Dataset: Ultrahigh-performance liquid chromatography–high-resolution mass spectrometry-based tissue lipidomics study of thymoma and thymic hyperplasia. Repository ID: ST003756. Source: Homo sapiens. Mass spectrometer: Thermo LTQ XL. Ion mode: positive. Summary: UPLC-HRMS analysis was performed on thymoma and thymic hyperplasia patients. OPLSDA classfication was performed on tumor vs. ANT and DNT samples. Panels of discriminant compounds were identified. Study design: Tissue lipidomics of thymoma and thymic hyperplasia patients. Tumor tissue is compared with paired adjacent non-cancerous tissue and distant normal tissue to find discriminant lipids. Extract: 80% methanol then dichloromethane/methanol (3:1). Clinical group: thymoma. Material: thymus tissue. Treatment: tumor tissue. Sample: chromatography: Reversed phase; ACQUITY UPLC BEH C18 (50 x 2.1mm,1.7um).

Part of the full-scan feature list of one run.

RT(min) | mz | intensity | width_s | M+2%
8.29 | 760.282 | 3.8e4 | 16 | -
8.29 | 760.837 | 3.4e4 | 16 | -
8.29 | 800.654 | 3.2e4 | 10 | -
8.29 | 761.056 | 2.9e4 | 5 | -
8.29 | 760.265 | 2.6e4 | 7 | -
8.29 | 760.909 | 2.5e4 | 13 | -
8.29 | 761.065 | 2.3e4 | 10 | -
8.29 | 760.964 | 2.2e4 | 10 | -
8.29 | 762.954 | 1.8e4 | 5 | -
8.29 | 198.221 | 1.7e4 | 19 | -
8.29 | 169.132 | 1.7e4 | 9 | -
8.29 | 760.154 | 1.5e4 | 8 | -
8.29 | 283.548 | 1.4e4 | 17 | -
8.30 | 760.359 | 4.4e4 | 21 | -
8.30 | 760.845 | 4.2e4 | 16 | -
8.30 | 812.632 | 4.2e4 | 6 | -
8.30 | 760.903 | 3.9e4 | 14 | -
8.30 | 760.875 | 3.3e4 | 19 | -
8.30 | 760.935 | 2.6e4 | 14 | -
8.30 | 768.567 | 2.5e4 | 10 | -
8.30 | 760.273 | 2.3e4 | 13 | -
8.30 | 760.229 | 1.9e4 | 10 | -
8.32 | 198.301 | 7.4e4 | 14 | -
8.32 | 760.830 | 4.6e4 | 14 | -
8.32 | 761.012 | 2.9e4 | 7 | -
8.32 | 761.110 | 2.8e4 | 10 | -
8.32 | 761.749 | 2.6e4 | 17 | -
8.32 | 761.278 | 2.5e4 | 7 | -
8.32 | 760.314 | 2.5e4 | 6 | -
8.32 | 761.231 | 2.4e4 | 5 | -
8.32 | 761.760 | 2.2e4 | 22 | -
8.32 | 174.578 | 2.0e4 | 11 | -
8.32 | 793.197 | 1.8e4 | 11 | -
8.32 | 771.573 | 1.6e4 | 11 | -
8.33 | 761.638 | 1.1e5 | 17 | -
8.33 | 761.648 | 1.0e5 | 15 | -
8.33 | 810.668 | 9.3e4 | 14 | -
8.33 | 810.522 | 5.8e4 | 12 | -
8.33 | 810.493 | 5.1e4 | 17 | -
8.33 | 810.703 | 5.0e4 | 11 | -
8.33 | 811.545 | 4.9e4 | 11 | -
8.33 | 200.164 | 4.9e4 | 10 | -
8.33 | 196.252 | 3.0e4 | 14 | -
8.33 | 810.452 | 2.9e4 | 17 | -
8.33 | 761.174 | 2.9e4 | 7 | -
8.33 | 760.255 | 2.8e4 | 10 | -
8.33 | 876.552 | 2.5e4 | 19 | -
8.33 | 706.575 | 2.4e4 | 13 | -
8.33 | 761.197 | 2.2e4 | 15 | -
8.33 | 728.553 | 1.8e4 | 20 | -
8.33 | 760.182 | 1.8e4 | 9 | -
8.33 | 762.863 | 1.3e4 | 10 | -
8.34 | 760.694 | 7.6e4 | 18 | -
8.34 | 760.338 | 3.9e4 | 15 | -
8.34 | 810.734 | 3.0e4 | 15 | -
8.34 | 760.917 | 2.8e4 | 14 | -
8.34 | 761.003 | 2.5e4 | 16 | -
8.34 | 810.414 | 2.5e4 | 8 | -
8.34 | 760.207 | 2.4e4 | 11 | -
8.34 | 810.461 | 2.0e4 | 15 | -
8.34 | 810.339 | 1.7e4 | 7 | -
8.34 | 196.371 | 1.6e4 | 13 | -
8.34 | 196.383 | 1.3e4 | 9 | -
8.36 | 810.681 | 9.6e4 | 5 | -
8.36 | 810.716 | 4.6e4 | 13 | -
8.36 | 761.470 | 4.1e4 | 14 | -
8.36 | 760.326 | 4.0e4 | 11 | -
8.36 | 760.373 | 3.6e4 | 16 | -
8.36 | 618.291 | 2.2e4 | 12 | -
8.36 | 294.577 | 1.3e4 | 14 | -
8.37 | 811.566 | 1.1e5 | 10 | -
8.37 | 761.544 | 7.3e4 | 8 | -
8.37 | 760.433 | 3.8e4 | 12 | -
8.37 | 796.586 | 3.1e4 | 17 | -
8.37 | 202.903 | 2.7e4 | 17 | -
8.37 | 760.308 | 2.5e4 | 14 | -
8.37 | 761.808 | 2.5e4 | 4 | -
8.37 | 761.258 | 1.8e4 | 5 | -
8.37 | 761.038 | 1.7e4 | 13 | -
8.37 | 651.502 | 1.6e4 | 11 | -
8.39 | 634.540 | 8.0e4 | 17 | -
8.39 | 760.788 | 3.7e4 | 17 | -
8.39 | 811.708 | 2.7e4 | 17 | -
8.39 | 810.280 | 2.3e4 | 13 | -
8.39 | 760.861 | 2.3e4 | 10 | -
8.39 | 174.467 | 2.2e4 | 10 | -
8.39 | 202.778 | 1.5e4 | 5 | -
8.39 | 849.559 | 1.4e4 | 14 | -
8.39 | 651.518 | 1.3e4 | 8 | -
8.40 | 202.653 | 5.2e4 | 17 | -
8.40 | 811.689 | 3.0e4 | 17 | -
8.40 | 811.723 | 2.9e4 | 10 | -
8.40 | 810.376 | 2.8e4 | 7 | -
8.40 | 813.289 | 1.9e4 | 10 | -
8.40 | 122.125 | 1.9e4 | 9 | -
8.40 | 731.628 | 1.7e4 | 10 | -
8.40 | 799.544 | 1.4e4 | 14 | -
8.42 | 810.533 | 9.2e4 | 15 | -
8.42 | 810.546 | 6.8e4 | 18 | -
8.42 | 761.481 | 2.9e4 | 17 | -
8.42 | 273.494 | 2.9e4 | 18 | -
8.42 | 810.746 | 2.7e4 | 15 | -
8.42 | 198.383 | 1.7e4 | 18 | -
8.42 | 772.611 | 1.6e4 | 21 | -
8.42 | 926.569 | 1.3e4 | 10 | -
8.43 | 810.694 | 5.0e4 | 10 | 31
8.43 | 762.526 | 4.6e4 | 5 | -
8.43 | 832.580 | 4.4e4 | 17 | -
8.43 | 811.530 | 3.9e4 | 15 | -
8.43 | 848.555 | 2.8e4 | 9 | -
8.43 | 736.596 | 2.4e4 | 7 | -
8.43 | 786.523 | 2.2e4 | 10 | -
8.45 | 783.637 | 9.2e4 | 11 | -
8.45 | 766.535 | 2.7e4 | 18 | -
8.45 | 787.670 | 1.9e4 | 10 | -
8.45 | 315.456 | 1.7e4 | 12 | -
8.45 | 740.523 | 1.5e4 | 39 | -
8.45 | 787.549 | 1.5e4 | 6 | -
8.45 | 775.545 | 1.1e4 | 3 | -
8.46 | 813.627 | 4.7e4 | 6 | -
8.46 | 810.720 | 3.0e4 | 5 | -
8.46 | 174.160 | 2.3e4 | 9 | -
8.46 | 778.575 | 1.5e4 | 11 | -
8.46 | 720.555 | 1.3e4 | 21 | -
8.46 | 746.534 | 1.3e4 | 18 | -
8.46 | 881.594 | 1.1e4 | 9 | -
8.46 | 283.451 | 1.1e4 | 12 | -
8.48 | 796.622 | 7.4e4 | 12 | -
8.48 | 760.290 | 2.0e4 | 15 | -
8.48 | 760.337 | 1.8e4 | 4 | -
8.48 | 719.579 | 1.6e4 | 4 | -
8.48 | 241.523 | 1.6e4 | 11 | -
8.48 | 811.736 | 1.5e4 | 9 | -
8.48 | 520.508 | 1.5e4 | 8 | -
8.49 | 760.851 | 1.8e4 | 10 | -
8.49 | 734.471 | 1.7e4 | 13 | -
8.49 | 793.591 | 1.3e4 | 13 | -
8.50 | 932.620 | 4.2e4 | 11 | -
8.50 | 125.986 | 1.7e4 | 13 | -
8.50 | 802.575 | 1.4e4 | 10 | -
8.50 | 747.575 | 1.4e4 | 15 | -
8.50 | 200.160 | 1.1e4 | 11 | -
8.52 | 734.605 | 8.4e4 | 21 | -
8.52 | 812.543 | 4.8e4 | 25 | -
8.52 | 167.013 | 3.4e4 | 10 | -
8.52 | 811.545 | 2.2e4 | 4 | -
8.52 | 719.608 | 1.1e4 | 10 | -
8.53 | 734.543 | 9.4e4 | 25 | -
8.53 | 797.624 | 4.2e4 | 13 | -
8.53 | 735.527 | 1.9e4 | 11 | -
8.53 | 734.658 | 1.8e4 | 19 | -
8.55 | 734.624 | 3.8e4 | 15 | -
8.55 | 810.526 | 3.6e4 | 4 | -
8.55 | 732.555 | 3.4e4 | 23 | -
8.55 | 734.639 | 3.3e4 | 21 | -
8.55 | 783.609 | 2.8e4 | 14 | -
8.55 | 836.638 | 2.7e4 | 12 | -
8.55 | 734.484 | 2.1e4 | 10 | -
8.55 | 734.667 | 1.7e4 | 11 | -
8.55 | 872.652 | 1.5e4 | 12 | -
8.55 | 787.685 | 1.3e4 | 6 | -
8.55 | 844.535 | 1.2e4 | 32 | -
8.55 | 183.896 | 1.1e4 | 11 | -
8.55 | 238.144 | 1.0e4 | 13 | -
8.56 | 734.508 | 3.8e4 | 18 | -
8.56 | 200.170 | 3.3e4 | 7 | -
8.56 | 756.554 | 3.0e4 | 9 | -
8.56 | 764.559 | 1.7e4 | 10 | -
8.56 | 781.593 | 1.3e4 | 5 | -
8.56 | 828.609 | 1.2e4 | 13 | -
8.56 | 762.655 | 1.1e4 | 9 | -
8.56 | 793.207 | 1.0e4 | 4 | -
8.58 | 809.652 | 9.7e4 | 11 | -
8.58 | 862.630 | 5.1e4 | 19 | -
8.58 | 734.462 | 2.1e4 | 13 | -
8.58 | 734.678 | 1.8e4 | 9 | -
8.58 | 734.479 | 1.7e4 | 15 | -
8.58 | 760.376 | 1.6e4 | 8 | -
8.58 | 274.275 | 1.6e4 | 15 | -
8.59 | 734.550 | 9.8e4 | 22 | -
8.59 | 818.603 | 8.3e4 | 13 | -
8.59 | 782.605 | 5.3e4 | 11 | -
8.59 | 799.602 | 1.7e4 | 18 | -
8.59 | 734.649 | 1.7e4 | 21 | -
8.59 | 186.855 | 1.2e4 | 14 | -
8.61 | 734.631 | 4.9e4 | 19 | -
8.61 | 734.616 | 4.5e4 | 14 | -
8.61 | 734.521 | 3.9e4 | 11 | -
8.61 | 810.530 | 3.1e4 | 5 | -
8.61 | 732.556 | 2.7e4 | 9 | -
8.61 | 743.580 | 1.6e4 | 7 | -
8.61 | 760.817 | 1.6e4 | 16 | -
8.61 | 754.535 | 1.6e4 | 11 | -
8.61 | 734.696 | 1.5e4 | 6 | -
8.61 | 761.448 | 1.3e4 | 6 | -
8.62 | 735.598 | 5.5e4 | 12 | -
8.62 | 200.165 | 3.8e4 | 4 | -
8.62 | 734.500 | 2.6e4 | 11 | -
8.62 | 760.906 | 1.7e4 | 11 | -
8.62 | 734.453 | 1.7e4 | 11 | -
